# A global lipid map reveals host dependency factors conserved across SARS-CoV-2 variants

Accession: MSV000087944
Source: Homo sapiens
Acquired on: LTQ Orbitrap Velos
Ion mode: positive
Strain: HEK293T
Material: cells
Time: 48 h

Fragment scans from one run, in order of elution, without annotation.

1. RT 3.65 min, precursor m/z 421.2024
[339.077, 100]
[403.242, 89]
[361.186, 87]
[135.144, 72]
[136.160, 64]
[273.264, 24]
[406.272, 17]
[233.269, 16]
[123.097, 14]
[333.731, 12]
[358.065, 12]
[137.112, 12]
[129.102, 11]
[404.259, 11]
[286.939, 10]
[128.155, 10]
[393.384, 9]
[261.235, 9]
[336.084, 9]
[269.240, 8]
[335.082, 8]
[193.099, 8]
[383.240, 7]
[363.276, 7]
[265.243, 7]
[263.154, 6]
[154.966, 6]
[227.140, 6]

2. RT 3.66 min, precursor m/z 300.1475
[283.308, 100]
[282.248, 100]
[239.300, 60]
[254.280, 45]
[268.322, 38]
[225.169, 31]
[238.220, 31]
[258.219, 29]
[272.300, 29]
[208.195, 24]
[243.206, 17]
[213.027, 17]
[265.171, 15]
[113.143, 12]
[256.233, 11]
[273.208, 9]
[128.125, 8]
[246.219, 6]
[210.256, 2]

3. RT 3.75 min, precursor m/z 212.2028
[195.227, 100]
[138.169, 68]
[154.132, 62]
[189.784, 38]
[140.118, 30]
[100.113, 25]
[194.201, 15]
[126.166, 4]

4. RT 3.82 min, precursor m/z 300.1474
[254.234, 100]
[282.226, 98]
[283.173, 71]
[281.241, 44]
[128.019, 23]
[238.282, 21]
[113.099, 19]
[186.239, 13]
[239.303, 12]
[270.135, 11]
[231.215, 9]
[123.103, 8]
[112.110, 7]
[131.073, 7]
[151.986, 6]
[183.126, 5]
[114.018, 5]
[170.196, 2]

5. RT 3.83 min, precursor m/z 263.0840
[245.158, 100]
[151.074, 52]
[203.223, 26]
[163.180, 25]
[164.843, 9]
[94.995, 7]
[136.082, 6]
[181.163, 6]

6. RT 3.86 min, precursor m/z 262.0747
[244.277, 100]
[121.148, 9]
[234.211, 6]
[171.211, 5]
[105.088, 4]
[206.184, 4]
[233.115, 3]

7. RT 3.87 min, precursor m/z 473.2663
[455.186, 100]
[456.222, 41]
[413.207, 35]
[386.081, 31]
[207.122, 27]
[427.272, 24]
[385.184, 24]
[306.237, 24]
[391.333, 22]
[357.159, 21]
[329.280, 21]
[388.059, 21]
[287.167, 20]
[405.038, 18]
[415.154, 18]
[269.089, 17]
[412.269, 16]
[135.063, 15]
[330.122, 15]
[372.285, 12]
[383.417, 12]
[195.005, 11]
[441.686, 9]
[335.300, 8]
[135.874, 8]
[401.081, 8]
[343.263, 7]
[161.073, 7]

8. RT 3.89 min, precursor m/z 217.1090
[173.176, 100]
[199.234, 40]
[155.024, 30]
[159.145, 12]
[143.150, 9]
[145.174, 5]
[77.099, 4]
[129.868, 3]

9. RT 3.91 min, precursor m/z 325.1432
[142.949, 100]
[135.175, 21]
[273.174, 16]
[193.193, 13]
[233.247, 12]
[155.118, 11]
[289.292, 11]
[243.113, 9]
[265.158, 9]
[251.161, 8]
[290.265, 8]
[237.234, 7]
[208.199, 7]
[293.269, 7]
[308.275, 6]
[202.173, 5]
[253.197, 5]
[223.020, 5]
[235.016, 5]
[95.130, 4]
[269.091, 4]
[226.259, 4]
[263.303, 4]
[219.254, 3]
[297.363, 2]
[179.198, 2]

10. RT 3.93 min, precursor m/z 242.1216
[242.121, 100]
[146.071, 2]
[207.139, 2]
[144.157, 2]
[100.000, 1]
[135.088, 1]
[98.032, 1]

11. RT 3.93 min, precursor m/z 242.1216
[224.171, 100]
[182.105, 57]
[214.247, 54]
[200.956, 53]
[155.887, 52]
[189.215, 32]
[183.230, 32]
[172.166, 22]
[140.109, 16]
[196.155, 15]
[199.963, 14]
[185.096, 12]

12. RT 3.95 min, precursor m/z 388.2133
[312.241, 100]
[371.301, 42]
[267.184, 31]
[135.108, 14]
[178.119, 14]
[214.222, 3]
[327.348, 2]
[353.352, 2]

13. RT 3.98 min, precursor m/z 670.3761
[610.372, 100]
[653.461, 81]
[651.506, 64]
[597.406, 63]
[660.918, 60]
[589.288, 59]
[649.346, 58]
[542.313, 56]
[467.219, 39]
[520.479, 37]
[339.338, 36]
[550.829, 34]
[611.807, 33]
[525.947, 31]
[443.429, 30]
[609.692, 28]
[487.024, 27]
[652.658, 27]
[628.220, 26]
[519.251, 26]
[488.862, 26]
[614.391, 25]
[440.216, 24]
[432.367, 24]
[429.031, 23]
[420.283, 22]
[330.158, 21]
[580.667, 18]

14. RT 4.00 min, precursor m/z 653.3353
[519.281, 100]
[559.354, 40]
[275.125, 15]
[635.519, 2]
[471.249, 2]

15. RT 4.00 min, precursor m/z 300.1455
[300.146, 100]
[282.278, 2]
[272.103, 1]
[268.263, 1]
[225.030, 1]
[124.027, 1]
[193.930, 1]
[202.174, 1]

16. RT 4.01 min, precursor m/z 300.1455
[282.312, 100]
[283.270, 57]
[239.295, 41]
[225.257, 24]
[265.252, 9]
[268.269, 8]
[141.094, 8]
[222.246, 7]
[241.240, 7]
[263.714, 7]
[205.035, 6]
[156.981, 4]
[217.915, 4]
[256.237, 3]
[158.206, 2]
[126.022, 2]
[188.020, 2]

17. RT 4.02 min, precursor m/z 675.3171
[657.284, 100]
[617.229, 54]
[614.965, 33]
[658.225, 26]
[616.492, 25]
[633.433, 23]
[599.633, 22]
[446.165, 22]
[506.310, 21]
[634.532, 20]
[447.008, 19]
[639.863, 18]
[237.133, 17]
[524.221, 17]
[590.159, 17]
[533.175, 16]
[390.854, 16]
[577.407, 15]
[525.300, 15]
[327.102, 15]
[377.231, 14]
[609.235, 14]
[594.015, 14]
[630.971, 14]
[656.482, 13]
[420.463, 13]
[583.292, 13]
[592.478, 13]

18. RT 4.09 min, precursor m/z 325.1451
[142.899, 100]
[307.231, 64]
[173.120, 23]
[272.289, 19]
[135.085, 19]
[265.977, 17]
[109.065, 16]
[308.219, 14]
[293.272, 12]
[279.281, 10]
[175.124, 10]
[208.999, 9]
[264.209, 9]
[289.206, 8]
[203.170, 7]
[107.045, 7]
[137.089, 6]
[235.219, 6]
[289.877, 6]
[223.226, 5]
[261.242, 4]
[280.116, 3]
[193.121, 3]
[58.995, 3]
[141.162, 2]

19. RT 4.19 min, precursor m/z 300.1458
[300.146, 100]
[283.140, 1]
[268.264, 1]
[282.243, 1]
[239.223, 1]
[282.280, 1]
[238.219, 1]
[112.996, 1]
[209.805, 1]
[236.746, 1]
[131.974, 1]
[234.116, 1]
[155.931, 1]

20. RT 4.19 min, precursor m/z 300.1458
[239.232, 100]
[238.292, 81]
[283.270, 67]
[268.337, 24]
[240.300, 16]
[270.229, 15]
[174.189, 8]
[254.053, 8]
[196.186, 8]
[226.266, 7]
[163.039, 6]
[224.808, 4]
[199.166, 3]
[170.025, 3]
[109.113, 3]

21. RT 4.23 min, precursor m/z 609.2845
[609.290, 100]
[591.589, 45]
[592.690, 24]
[551.313, 19]
[565.373, 16]
[423.050, 14]
[474.152, 13]
[590.419, 13]
[541.281, 10]
[595.413, 10]
[475.314, 8]
[355.214, 8]
[512.363, 8]
[255.735, 8]
[515.301, 7]
[594.431, 7]
[546.442, 6]
[185.001, 6]
[471.293, 6]
[548.859, 6]
[467.291, 6]
[307.218, 6]
[535.253, 6]
[221.026, 6]
[566.363, 6]
[521.428, 5]
[593.370, 5]
[240.227, 5]

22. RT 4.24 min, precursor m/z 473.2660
[456.358, 100]
[391.077, 67]
[415.218, 59]
[379.224, 35]
[135.176, 30]
[455.393, 29]
[385.384, 28]
[412.377, 26]
[355.413, 25]
[413.037, 18]
[357.191, 17]
[328.391, 17]
[454.435, 15]
[428.148, 14]
[428.947, 14]
[187.209, 14]
[397.747, 14]
[370.452, 12]
[211.100, 12]
[238.232, 10]
[240.960, 10]
[414.372, 9]
[409.358, 9]
[173.121, 9]
[361.277, 8]
[365.658, 7]
[269.188, 7]
[161.148, 7]

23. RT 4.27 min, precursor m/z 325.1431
[307.348, 100]
[142.964, 67]
[253.239, 15]
[306.270, 12]
[264.295, 10]
[233.163, 9]
[154.176, 8]
[135.113, 8]
[251.167, 7]
[191.198, 6]
[278.107, 6]
[254.764, 6]
[97.072, 6]
[282.095, 4]
[98.032, 4]
[86.970, 3]
[208.245, 2]
[262.117, 2]

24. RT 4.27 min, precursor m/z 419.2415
[135.129, 100]
[275.142, 53]
[293.178, 40]
[149.080, 39]
[359.187, 30]
[327.020, 29]
[402.456, 19]
[191.109, 18]
[255.152, 17]
[325.310, 14]
[303.301, 14]
[107.121, 13]
[260.205, 7]
[163.083, 7]
[167.021, 6]
[339.276, 6]
[361.436, 6]
[219.023, 5]
[387.457, 5]
[259.200, 5]
[298.104, 4]
[238.100, 4]
[253.180, 4]
[157.159, 4]
[336.910, 3]
[375.184, 2]
[171.031, 2]

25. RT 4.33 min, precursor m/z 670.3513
[610.220, 100]
[611.448, 27]
[652.427, 10]
[626.019, 5]
[357.115, 5]
[367.153, 5]
[632.287, 5]
[640.410, 5]
[488.262, 4]
[532.501, 4]
[634.601, 4]
[612.218, 3]
[514.244, 3]
[548.374, 3]
[487.092, 3]
[536.542, 3]
[446.845, 3]
[552.246, 3]
[383.422, 3]
[627.308, 3]
[589.146, 2]
[227.917, 2]
[515.547, 2]
[621.683, 2]
[475.446, 2]

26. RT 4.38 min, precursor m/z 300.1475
[300.145, 100]
[239.220, 2]
[238.217, 1]
[207.893, 1]
[204.247, 1]
[203.111, 1]
[268.946, 1]
[178.804, 1]
[110.149, 1]
[92.902, 1]
[183.791, 1]
[131.955, 1]

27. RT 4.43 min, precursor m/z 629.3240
[518.331, 100]
[478.235, 46]
[611.476, 17]
[547.158, 16]
[341.144, 14]
[584.922, 13]
[325.272, 11]
[610.737, 11]
[569.010, 11]
[544.066, 11]
[461.301, 11]
[311.207, 9]
[535.342, 8]
[381.277, 7]
[570.242, 7]
[523.358, 7]
[312.191, 6]
[494.169, 6]
[326.274, 6]
[612.502, 6]
[234.134, 5]
[274.984, 5]
[433.097, 5]
[269.092, 5]
[313.304, 5]
[568.140, 4]
[357.318, 4]
[540.031, 4]

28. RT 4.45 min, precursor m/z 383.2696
[117.046, 100]
[325.166, 16]
[365.329, 12]
[323.180, 7]
[366.198, 4]
[347.277, 4]
[364.400, 2]

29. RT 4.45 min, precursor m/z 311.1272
[293.367, 100]
[143.049, 95]
[251.131, 31]
[121.089, 15]
[291.834, 12]
[269.335, 10]
[153.103, 8]
[223.128, 7]
[267.300, 6]
[171.136, 6]
[252.875, 5]
[177.953, 5]
[288.950, 5]
[148.934, 5]
[278.164, 4]

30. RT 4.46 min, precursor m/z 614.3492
[596.264, 100]
[597.332, 71]
[325.133, 55]
[312.109, 49]
[554.325, 40]
[520.384, 35]
[311.051, 34]
[529.182, 33]
[326.187, 32]
[533.229, 31]
[402.227, 28]
[327.166, 28]
[419.341, 25]
[267.209, 23]
[480.264, 20]
[556.185, 15]
[356.231, 15]
[467.466, 15]
[135.039, 14]
[445.185, 14]
[368.400, 14]
[431.071, 14]
[569.746, 13]
[412.289, 13]
[357.209, 12]
[457.234, 12]
[496.377, 12]
[481.331, 12]
